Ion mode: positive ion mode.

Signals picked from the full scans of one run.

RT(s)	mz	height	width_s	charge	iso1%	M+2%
1851	541.280	2.9e4	18	-	-	-
1851	304.646	9.6e3	9	-	-	-
1854	610.210	2.1e4	20	-	-	-
1854	540.603	1.0e4	13	-	-	-
1854	608.267	9.0e3	47	-	-	-
1858	382.029	2.2e4	25	-	-	-
1858	559.865	1.1e4	35	-	-	-
1858	315.093	1.0e4	24	-	-	-
1860	244.191	2.6e4	11	-	-	-
1860	249.206	2.1e4	44	-	-	-
1860	1133.741	1.2e4	63	-	-	-
1860	304.645	9.0e3	41	-	-	-
1865	309.997	1.6e4	33	-	-	-
1865	545.943	1.1e4	36	-	-	-
1865	189.017	1.1e4	35	-	-	-
1865	611.299	8.8e3	11	-	-	-
1865	579.269	8.7e3	20	-	-	-
1869	117.589	1.1e4	86	-	-	-
1871	381.035	3.3e4	12	-	-	-
1871	541.281	3.0e4	69	-	-	-
1871	224.185	1.7e4	21	-	-	-
1873	834.909	9.6e3	28	-	-	-
1875	188.017	1.8e4	12	-	-	-
1875	493.116	1.3e4	93	-	-	-
1875	611.276	9.6e3	29	-	-	-
1877	811.400	2.7e4	23	-	-	-
1881	188.016	2.0e4	38	-	-	-
1881	142.097	1.0e4	14	-	-	-
1883	381.035	2.9e4	8	-	-	-
1885	811.903	1.6e4	27	-	-	-
1887	726.344	1.2e4	24	-	-	-
1887	223.481	1.1e4	28	-	-	-
1889	309.997	1.3e4	14	-	-	-
1889	819.415	9.6e3	30	-	-	-
1891	495.113	1.8e4	63	-	-	-
1891	380.037	1.8e4	30	-	-	-
1891	1147.756	9.1e3	32	-	-	-
1891	711.495	8.6e3	26	-	-	-
1894	117.590	1.1e4	47	-	-	-
1894	142.097	9.5e3	18	-	-	-
1894	1118.794	9.1e3	32	-	-	-
1896	695.465	1.1e4	36	-	-	-
1896	188.021	8.7e3	14	-	-	-
1896	834.521	8.6e3	22	-	-	-
1900	249.206	1.8e4	10	-	-	-
1901	608.267	9.7e3	26	-	-	-
1901	611.264	8.9e3	40	-	-	-
1904	189.015	1.5e4	108	-	-	-
1904	241.074	1.0e4	36	-	-	-
1905	381.035	2.8e4	16	-	-	-
1905	309.997	1.5e4	18	-	-	-
1908	308.000	1.7e4	18	-	-	-
1908	199.029	1.2e4	20	-	-	-
1910	189.015	1.3e4	26	-	-	-
1910	142.097	1.2e4	28	-	-	-
1910	315.093	1.1e4	26	-	-	-
1911	834.521	8.6e3	16	-	-	-
1913	304.641	1.9e4	928	-	-	-
1913	810.436	1.8e4	416	-	-	-
1913	812.419	1.2e4	84	-	-	-
1913	545.944	1.1e4	30	-	-	-
1915	850.544	8.7e3	18	-	-	-
1915	223.480	8.6e3	16	-	-	-
1917	188.019	2.1e4	42	-	-	-
1917	308.000	1.6e4	14	-	-	-
1917	1118.652	1.5e4	14	-	-	-
1917	324.207	9.3e3	38	-	-	-
1917	559.340	9.0e3	32	-	-	-
1919	382.029	2.4e4	36	-	-	-
1919	309.997	1.7e4	60	-	-	-
1919	540.604	1.2e4	26	-	-	-
1921	609.291	4.8e4	1130	-	-	-
1921	381.035	3.5e4	26	-	-	-
1921	189.019	9.2e3	14	-	-	-
1923	315.092	1.1e4	10	-	-	-
1925	249.206	2.0e4	26	-	-	-
1927	1101.619	1.4e4	90	-	-	-
1927	1124.723	8.5e3	16	-	-	-
1931	304.646	9.1e3	26	-	-	-
1933	142.097	8.7e3	28	-	-	-
1933	379.044	8.5e3	50	-	-	-
1935	188.016	2.1e4	40	-	-	-
1935	117.590	9.5e3	18	-	-	-
1940	540.928	8.9e3	66	-	-	-
1940	1102.620	8.7e3	199	-	-	-
1942	469.348	1.2e4	18	-	-	-
1942	304.645	1.0e4	14	-	-	-
1942	640.286	9.8e3	32	-	-	-
1942	1118.793	8.7e3	28	-	-	-
1943	382.029	2.1e4	22	-	-	-
1943	551.853	2.0e4	34	-	-	-
1943	695.465	1.1e4	40	-	-	-
1945	343.292	1.5e4	12	-	-	-
1947	380.037	1.8e4	28	-	-	-
1947	304.636	1.4e4	70	-	-	-
1949	381.035	3.2e4	30	-	-	-
1949	188.016	2.2e4	54	-	-	-
1949	377.046	9.2e3	40	-	-	-
1951	266.232	4.5e4	154	-	-	-
1951	188.019	2.0e4	53	-	-	-
1951	315.093	1.1e4	26	-	-	-
1953	304.634	1.7e4	16	-	-	-
1953	540.593	1.0e4	108	-	-	-
1953	189.019	9.9e3	44	-	-	-
1957	541.281	2.7e4	18	-	-	-
1957	241.074	1.2e4	22	-	-	-
1957	811.902	9.0e3	30	-	-	-
1959	249.206	1.7e4	18	-	-	-
1959	835.532	1.3e4	20	-	-	-
1963	1126.686	1.4e4	20	-	-	-
1967	249.205	1.5e4	14	-	-	-
1967	728.366	1.2e4	26	-	-	-
1967	198.185	1.1e4	34	-	-	-
1967	236.185	9.1e3	14	-	-	-
1969	382.029	2.4e4	22	-	-	-
1969	224.185	1.7e4	56	-	-	-
1969	819.417	1.1e4	26	-	-	-
1969	844.455	8.5e3	14	-	-	-
1971	379.029	1.4e4	12	-	-	-
1971	540.604	1.0e4	18	-	-	-
1973	1146.753	1.2e4	71	-	-	-
1973	608.267	1.2e4	30	-	-	-
1975	381.035	3.4e4	12	-	-	-
1975	470.357	3.4e4	293	-	-	-
1975	612.289	1.2e4	41	-	-	-
1977	625.275	2.9e4	483	1	33	-
1977	487.253	2.6e4	12	-	-	-
1977	541.281	1.9e4	14	-	-	-
1977	308.000	1.7e4	16	-	-	-
1979	1104.703	1.3e4	55	-	-	-
1983	382.029	2.0e4	8	-	-	-
1985	188.020	1.7e4	18	-	-	-
1985	309.997	1.6e4	29	-	-	-
1989	559.363	1.3e4	90	-	-	-
1989	657.265	9.7e3	28	-	-	-
1991	380.037	1.9e4	19	-	-	-
1991	703.508	9.0e3	17	-	-	-
1996	117.589	1.3e4	53	-	-	-
1998	381.035	3.1e4	19	-	-	-
1998	382.029	3.0e4	33	-	-	-
2000	812.416	1.8e4	10	-	-	-
2000	493.117	1.4e4	79	-	-	-
2000	540.938	1.0e4	18	-	-	-
2000	726.345	9.8e3	14	-	-	-
2000	304.646	8.8e3	12	-	-	-
2004	610.274	1.7e4	29	-	-	-
2004	379.034	1.5e4	43	-	-	-
2004	188.021	8.6e3	10	-	-	-
2004	540.927	8.6e3	39	-	-	-
2006	381.035	3.6e4	14	-	-	-
2006	188.017	2.2e4	23	-	-	-
2006	308.000	1.9e4	43	-	-	-
2006	224.185	1.6e4	45	-	-	-
2006	304.646	9.3e3	12	-	-	-
2008	223.479	9.8e3	10	-	-	-
2010	315.093	1.8e4	32	-	-	-
2010	811.901	1.6e4	23	-	-	-
2010	189.018	1.5e4	133	-	-	-
2014	812.417	9.1e3	14	-	-	-
2018	608.267	1.2e4	18	-	-	-
2020	188.016	2.1e4	28	-	-	-
2020	249.206	2.1e4	12	-	-	-
2020	657.265	9.0e3	16	-	-	-
2020	685.450	8.8e3	77	-	-	-
2024	309.997	1.6e4	26	-	-	-
2024	189.015	1.5e4	126	-	-	-
2026	382.029	2.6e4	22	-	-	-
2026	728.522	1.1e4	24	-	-	-
2026	304.645	9.9e3	24	-	-	-
2028	142.097	1.1e4	18	-	-	-
2030	378.039	5.0e4	59	-	-	-
2030	376.042	4.8e4	119	-	-	-
2030	541.281	3.4e4	26	-	-	-
2030	224.185	1.3e4	12	-	-	-
2030	1123.718	1.2e4	65	-	-	-
2032	189.019	9.4e3	59	-	-	-
2034	235.173	8.9e3	120	-	-	-
2036	266.232	4.6e4	133	-	-	-
2038	843.453	1.8e4	22	-	-	-
2038	308.000	1.5e4	22	-	-	-
2040	249.206	1.9e4	16	-	-	-
2040	309.997	1.7e4	18	-	-	-
2040	380.039	1.6e4	8	-	-	-
2040	573.487	1.0e4	21	-	-	-
2040	142.097	9.9e3	21	-	-	-
2045	612.208	2.7e4	122	-	-	-
2045	495.114	1.7e4	21	-	-	-
2045	117.589	1.2e4	21	-	-	-
2045	812.418	1.1e4	23	-	-	-
2045	223.479	1.1e4	49	-	-	-
2047	405.447	8.9e3	84	-	-	-
2051	381.035	3.2e4	29	-	-	-
2051	469.347	1.0e4	10	-	-	-
2051	810.453	9.0e3	49	-	-	-
2053	1124.723	8.5e3	16	-	-	-
2055	188.016	2.2e4	43	-	-	-
2055	315.093	1.4e4	49	-	-	-
2057	382.029	2.3e4	23	-	-	-
2057	308.000	1.8e4	29	-	-	-
2057	224.185	1.4e4	31	-	-	-
2057	1126.688	1.1e4	33	-	-	-
2057	712.499	1.0e4	14	-	-	-
2059	608.267	1.5e4	19	-	-	-
2061	188.019	2.2e4	47	-	-	-
2061	249.206	1.9e4	37	-	-	-
2061	117.590	9.1e3	49	-	-	-
2063	198.185	1.0e4	31	-	-	-
2063	579.365	9.6e3	14	-	-	-
2065	493.117	1.6e4	76	-	-	-
2065	1118.764	1.4e4	139	-	-	-
2071	382.029	2.7e4	19	-	-	-
2071	1495.831	1.6e4	35	-	-	-
2071	610.211	1.5e4	84	-	-	-
2071	834.408	9.4e3	23	-	-	-
2071	235.174	8.5e3	41	-	-	-
2073	852.559	1.0e4	29	-	-	-
2075	381.035	3.1e4	31	-	-	-
2075	1119.650	1.7e4	159	-	-	-
2075	189.015	1.4e4	41	-	-	-
2075	1146.753	1.2e4	31	-	-	-
2075	611.264	9.1e3	49	-	-	-
2078	188.017	2.0e4	53	-	-	-
2078	640.287	1.2e4	39	-	-	-
2080	224.185	1.4e4	23	-	-	-
2080	117.589	1.3e4	41	-	-	-
2080	469.339	1.1e4	70	-	-	-
2080	818.396	8.5e3	21	-	-	-
2082	308.000	2.0e4	8	-	-	-
2084	188.019	2.0e4	41	-	-	-
2084	309.997	1.6e4	39	-	-	-
2084	241.074	1.1e4	38	-	-	-
2084	844.456	8.8e3	12	-	-	-
2086	382.029	2.5e4	51	-	-	-
2088	228.195	3.1e4	8	-	-	-
2090	381.035	3.0e4	10	-	-	-
2090	249.206	1.5e4	14	-	-	-
2092	117.590	8.8e3	39	-	-	-
2094	228.196	4.1e4	18	-	-	-
2094	726.345	1.3e4	18	-	-	-
2094	405.196	1.3e4	69	-	-	-
2094	728.366	1.2e4	169	-	-	-
2094	559.865	9.7e3	82	-	-	-
2094	729.525	9.5e3	27	-	-	-
2096	304.645	1.1e4	47	-	-	-
2096	561.841	8.5e3	71	-	-	-
2098	1104.706	1.0e4	55	-	-	-
2098	267.236	9.8e3	18	-	-	-
2100	712.488	1.2e4	39	-	-	-
2100	608.267	1.1e4	14	-	-	-
2102	315.093	1.4e4	20	-	-	-
2104	318.300	4.9e4	8	-	-	-
2104	304.641	2.4e4	94	-	-	-
2104	573.487	1.3e4	30	-	-	-
2104	812.419	1.3e4	24	-	-	-
2104	1119.767	1.2e4	16	-	-	-
2106	727.349	9.3e3	28	-	-	-
2106	540.603	8.9e3	16	-	-	-
2108	309.997	1.7e4	28	-	-	-
2112	224.185	1.3e4	30	-	-	-
2114	540.927	1.4e4	18	-	-	-
2116	308.000	2.1e4	29	-	-	-
2116	249.206	1.4e4	28	-	-	-
2116	315.093	1.2e4	18	-	-	-
2116	818.397	1.0e4	33	-	-	-
2116	223.478	9.6e3	20	-	-	-
2118	198.185	9.4e3	41	-	-	-
2120	850.544	1.9e4	25	-	-	-
2120	189.015	1.3e4	51	-	-	-
2122	694.451	1.2e4	21	-	-	-
2124	551.853	2.5e4	27	-	-	-
2126	1132.739	2.7e4	158	-	-	-
2126	559.363	1.2e4	114	-	-	-
2126	304.636	1.1e4	57	-	-	-
2126	811.903	1.0e4	25	-	-	-
2126	609.234	9.4e3	236	-	-	-
2126	727.327	9.4e3	14	-	-	-
2129	380.038	1.7e4	8	-	-	-
2129	1121.731	1.6e4	159	-	-	-
2129	545.943	1.4e4	43	-	-	-
2131	541.280	2.1e4	12	-	-	-
2131	726.376	1.6e4	29	-	-	-
2131	1119.769	1.1e4	31	-	-	-
2133	610.296	1.4e4	10	-	-	-
2133	315.092	1.3e4	12	-	-	-
2135	309.997	1.8e4	27	-	-	-
2135	612.289	1.1e4	129	-	-	-
2135	836.538	9.4e3	43	-	-	-
2139	378.040	5.2e4	12	-	-	-
2139	726.345	2.0e4	51	-	-	-
2139	377.046	9.3e3	72	-	-	-
2139	1119.797	8.5e3	12	-	-	-
2143	381.035	3.2e4	29	-	-	-
2143	405.209	9.4e3	41	-	-	-
2145	1118.646	2.6e4	243	-	-	-
2145	554.175	9.7e3	18	-	-	-
2145	727.329	9.3e3	18	-	-	-
2147	382.029	2.3e4	16	-	-	-
2147	834.521	1.4e4	59	-	-	-
2147	189.018	1.3e4	36	-	-	-
2147	117.589	1.3e4	18	-	-	-
2147	1147.756	9.8e3	61	-	-	-
2149	308.000	2.0e4	22	-	-	-
2149	573.487	1.3e4	33	-	-	-
2149	597.487	1.1e4	30	-	-	-
2149	580.368	1.1e4	18	-	-	-
2149	198.185	8.8e3	57	-	-	-
2151	1118.764	1.5e4	81	-	-	-
2151	629.381	1.2e4	63	-	-	-
2153	610.273	2.1e4	18	-	-	-
2153	189.015	1.7e4	26	-	-	-
2153	611.264	8.9e3	26	-	-	-
2155	188.019	1.9e4	12	-	-	-
2155	724.491	1.7e4	64	-	-	-
2157	677.373	1.7e4	10	-	-	-
2157	304.646	9.6e3	22	-	-	-
2157	391.283	8.5e3	10	-	-	-
2159	376.042	5.7e4	133	-	-	-
2159	188.021	2.1e4	12	-	-	-
2159	382.029	2.1e4	16	-	-	-
2159	315.093	1.8e4	25	-	-	-
2161	579.365	3.4e4	96	-	-	-
2161	249.206	1.9e4	16	-	-	-
2161	1124.722	9.7e3	34	-	-	-
2163	541.281	3.2e4	39	-	-	-
2163	308.000	2.1e4	22	-	-	-
2165	188.018	2.0e4	81	-	-	-
2167	1495.824	1.4e4	38	-	-	-
2167	189.017	1.3e4	16	-	-	-
2167	117.590	1.2e4	22	-	-	-
2169	551.351	3.4e4	54	-	-	-
2169	381.035	3.3e4	43	-	-	-
2169	671.464	1.5e4	125	-	-	-
2169	224.186	1.1e4	20	-	-	-
2171	188.021	1.2e4	27	-	-	-
2175	1133.741	1.6e4	58	-	-	-
2175	685.450	1.2e4	66	-	-	-
2177	745.501	1.8e4	51	-	-	-
2177	449.266	1.3e4	16	-	-	-
2177	580.369	1.0e4	34	-	-	-
2177	810.453	9.7e3	28	-	-	-
2179	1146.753	1.2e4	46	-	-	-
2179	610.305	9.7e3	28	-	-	-
2179	697.481	8.6e3	19	-	-	-
2179	376.021	8.5e3	37	-	-	-
2181	404.204	4.4e4	12	-	-	-
2181	324.207	9.9e3	38	-	-	-
2183	267.236	2.5e4	12	-	-	-
2183	712.488	1.0e4	16	-	-	-
2183	223.474	1.0e4	8	-	-	-
2183	1101.765	9.8e3	40	-	-	-
2185	432.237	2.7e4	11	-	-	-
2185	833.518	2.6e4	107	-	-	-
2185	766.205	2.2e4	9	-	-	-
2185	811.903	1.6e4	13	-	-	-
2187	790.379	4.3e4	9	-	-	-
2187	266.231	4.2e4	18	-	-	-
2187	995.454	4.1e4	13	1	53	-
2187	418.222	3.8e4	9	-	-	-
2187	621.353	3.2e4	13	-	-	-
2187	387.178	3.0e4	13	-	-	-
2187	266.228	2.4e4	18	-	-	-
2187	728.522	1.8e4	55	-	-	-
2187	1102.739	8.7e3	11	-	-	-
2189	727.511	1.6e4	22	-	-	-
2189	387.170	1.4e4	7	-	-	-
2189	850.544	1.4e4	15	-	-	-
2189	405.447	1.1e4	29	-	-	-
2191	573.487	1.3e4	17	-	-	-
2191	762.196	1.1e4	11	-	-	-
2191	188.021	1.0e4	10	-	-	-
2193	639.258	4.6e4	10	-	-	-
2193	126.541	2.4e4	10	-	-	-
2193	309.997	1.8e4	37	-	-	-
2194	495.114	2.0e4	49	-	-	-
2196	476.277	4.7e4	10	-	-	-
2196	315.093	1.4e4	16	-	-	-
2198	811.401	2.7e4	32	-	-	-
2198	253.073	1.9e4	10	-	-	-
2199	252.583	3.5e4	10	-	-	-
2199	127.043	2.3e4	10	-	-	-
2199	1126.687	2.1e4	21	-	-	-
2199	189.017	1.8e4	49	-	-	-
2199	377.032	1.7e4	197	-	-	-
2199	1123.717	1.6e4	55	-	-	-
2199	224.185	1.6e4	44	-	-	-
2199	726.388	1.5e4	20	-	-	-
2201	961.558	3.1e4	12	-	-	-
2201	304.646	1.0e4	32	-	-	-
2203	611.287	4.8e4	1477	-	-	-
2203	304.641	2.4e4	101	-	-	-
2203	308.000	2.2e4	43	-	-	-
2203	253.074	1.3e4	7	-	-	-
2204	726.325	1.9e4	27	-	-	-
2206	811.918	3.7e4	26	-	-	-
2208	266.232	5.9e4	31	-	-	-
2208	254.092	3.3e4	15	-	-	-
2208	315.093	1.9e4	29	-	-	-
2209	541.280	2.9e4	14	-	-	-
2209	818.914	1.9e4	16	-	-	-
2211	249.206	2.7e4	19	-	-	-
